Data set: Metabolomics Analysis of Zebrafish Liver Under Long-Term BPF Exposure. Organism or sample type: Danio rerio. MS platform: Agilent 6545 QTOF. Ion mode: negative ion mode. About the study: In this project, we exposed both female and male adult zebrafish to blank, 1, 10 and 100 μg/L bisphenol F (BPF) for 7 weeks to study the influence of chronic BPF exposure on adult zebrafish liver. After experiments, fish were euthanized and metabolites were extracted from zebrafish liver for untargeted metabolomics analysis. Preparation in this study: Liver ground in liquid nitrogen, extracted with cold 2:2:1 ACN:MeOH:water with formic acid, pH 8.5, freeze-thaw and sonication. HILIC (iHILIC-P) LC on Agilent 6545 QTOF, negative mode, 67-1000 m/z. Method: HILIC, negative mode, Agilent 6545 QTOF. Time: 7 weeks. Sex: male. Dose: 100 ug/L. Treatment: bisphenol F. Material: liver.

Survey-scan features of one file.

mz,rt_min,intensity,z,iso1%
129.0,0.35,2.9e2,-,-
957.0,0.35,2.5e2,-,-
101.0,0.73,3.0e2,-,-
171.1,0.83,3.0e2,-,-
966.0,0.89,2.8e2,-,-
966.0,1.04,2.8e2,-,-
873.7,1.18,2.9e2,-,-
147.0,1.33,3.1e2,-,-
284.3,1.61,3.0e2,-,-
336.3,1.62,2.6e2,-,-
336.9,1.66,2.6e2,-,-
883.5,1.74,2.6e2,-,-
763.5,1.76,3.1e2,-,-
205.9,1.76,2.9e2,-,-
195.9,1.96,3.1e2,-,-
195.9,2.14,2.6e2,-,-
123.9,2.15,2.8e2,-,-
966.0,2.15,2.8e2,-,-
284.3,2.19,3.0e2,-,-
537.2,2.24,3.1e2,-,-
560.9,2.25,3.0e2,-,-
232.9,2.29,3.1e2,-,-
256.2,2.32,3.0e2,-,-
256.2,2.40,2.6e2,-,-
171.1,2.72,2.6e2,-,-
195.9,2.87,3.0e2,-,-
85.0,2.92,2.3e2,-,-
339.2,2.95,2.7e2,-,-
150.0,3.10,2.9e2,-,-
284.3,3.15,3.0e2,-,-
154.9,3.18,3.1e2,-,-
560.9,3.18,3.0e2,-,-
966.0,3.22,3.1e2,-,-
123.9,3.32,2.9e2,-,-
85.0,3.35,2.6e2,-,-
284.3,3.50,2.4e2,-,-
154.9,3.70,3.1e2,-,-
123.9,3.73,2.9e2,-,-
311.2,4.34,2.7e2,-,-
154.9,4.39,3.1e2,-,-
136.0,4.44,2.9e2,-,-
169.9,4.61,2.9e2,-,-
336.9,4.66,2.8e2,-,-
129.0,4.67,2.6e2,-,-
75.0,4.92,3.1e2,-,-
92.0,5.22,2.8e2,-,-
317.0,5.26,2.7e2,-,-
81.0,5.40,3.0e2,-,-
105.9,5.54,3.1e2,-,-
85.0,5.59,2.8e2,-,-
473.2,5.64,3.1e2,-,-
366.1,5.67,2.6e2,-,-
239.1,5.70,3.1e2,-,-
121.0,6.10,2.9e2,-,-
237.1,6.25,2.7e2,-,-
157.1,6.28,3.0e2,-,-
159.0,6.38,2.7e2,-,-
237.1,6.47,2.6e2,-,-
143.1,6.52,3.0e2,-,-
121.0,6.57,3.1e2,-,-
152.5,6.61,2.4e2,-,-
103.0,6.70,2.8e2,-,-
969.2,6.71,3.1e2,-,-
145.0,6.81,3.0e2,-,-
382.6,6.83,3.0e2,-,-
143.1,7.00,2.6e2,-,-
173.0,7.24,2.8e2,-,-
504.2,7.28,2.7e2,-,-
121.0,7.36,2.8e2,-,-
115.1,7.48,3.1e2,-,-
293.0,7.49,2.5e2,-,-
143.1,7.68,3.1e2,-,-
252.9,7.71,3.0e2,-,-
81.0,7.84,2.8e2,-,-
96.0,7.89,2.5e2,-,-
115.1,8.16,3.1e2,-,-
143.9,8.19,2.9e2,-,-
143.1,8.22,2.8e2,-,-
560.9,8.27,2.6e2,-,-
157.1,8.77,2.9e2,-,-
115.1,9.48,3.0e2,-,-
560.9,9.77,2.8e2,-,-
560.9,10.03,3.1e2,-,-
143.1,10.41,2.8e2,-,-
293.2,10.48,3.1e2,-,-
115.1,10.68,2.8e2,-,-
123.9,10.71,2.8e2,-,-
89.0,10.89,2.5e2,-,-
97.0,10.96,2.4e2,-,-
101.1,11.03,2.3e2,-,-
283.3,11.85,2.9e2,-,-
115.1,11.90,2.9e2,-,-
250.0,12.15,3.1e2,-,-
133.0,12.15,2.6e2,-,-
173.0,12.19,2.7e2,-,-
194.9,12.42,2.9e2,-,-
133.0,12.47,3.0e2,-,-
283.3,12.68,2.4e2,-,-
77.0,12.70,3.0e2,-,-
133.0,12.93,2.8e2,-,-
283.3,13.01,2.8e2,-,-
107.9,13.06,2.7e2,-,-
123.9,13.30,2.6e2,-,-
283.3,13.73,3.0e2,-,-
283.3,14.76,3.1e2,-,-
123.9,15.37,3.0e2,-,-
265.0,16.28,2.6e2,-,-
415.0,16.37,2.6e2,-,-
95.0,16.48,2.6e2,-,-
85.0,16.57,2.9e2,-,-
246.0,16.63,3.1e2,-,-
129.0,16.93,3.0e2,-,-
129.0,17.17,2.9e2,-,-
129.0,17.47,2.8e2,-,-
325.0,17.70,3.1e2,-,-
85.0,17.72,2.7e2,-,-
495.0,17.73,2.7e2,-,-
95.0,17.75,2.7e2,-,-
325.0,18.12,3.0e2,-,-
129.0,18.17,2.7e2,-,-
495.0,18.22,2.9e2,-,-
325.0,18.33,3.1e2,-,-
183.0,18.85,3.1e2,-,-
957.0,18.89,2.4e2,-,-
246.0,19.09,2.9e2,-,-
183.0,19.10,2.7e2,-,-
957.0,19.25,2.5e2,-,-
957.0,19.74,2.7e2,-,-
957.0,19.94,2.8e2,-,-
129.0,20.00,2.4e2,-,-
95.0,20.15,3.1e2,-,-
495.0,20.29,3.0e2,-,-
183.0,20.49,2.9e2,-,-
957.0,20.69,2.5e2,-,-
495.0,20.94,2.7e2,-,-
957.0,20.95,2.8e2,-,-
495.0,21.30,2.9e2,-,-
183.0,21.64,2.7e2,-,-
495.0,21.79,3.1e2,-,-
129.0,22.12,2.7e2,-,-
495.0,22.22,3.0e2,-,-
491.0,22.56,2.8e2,-,-
495.0,22.77,3.0e2,-,-
957.0,23.16,2.7e2,-,-
325.0,23.17,3.0e2,-,-
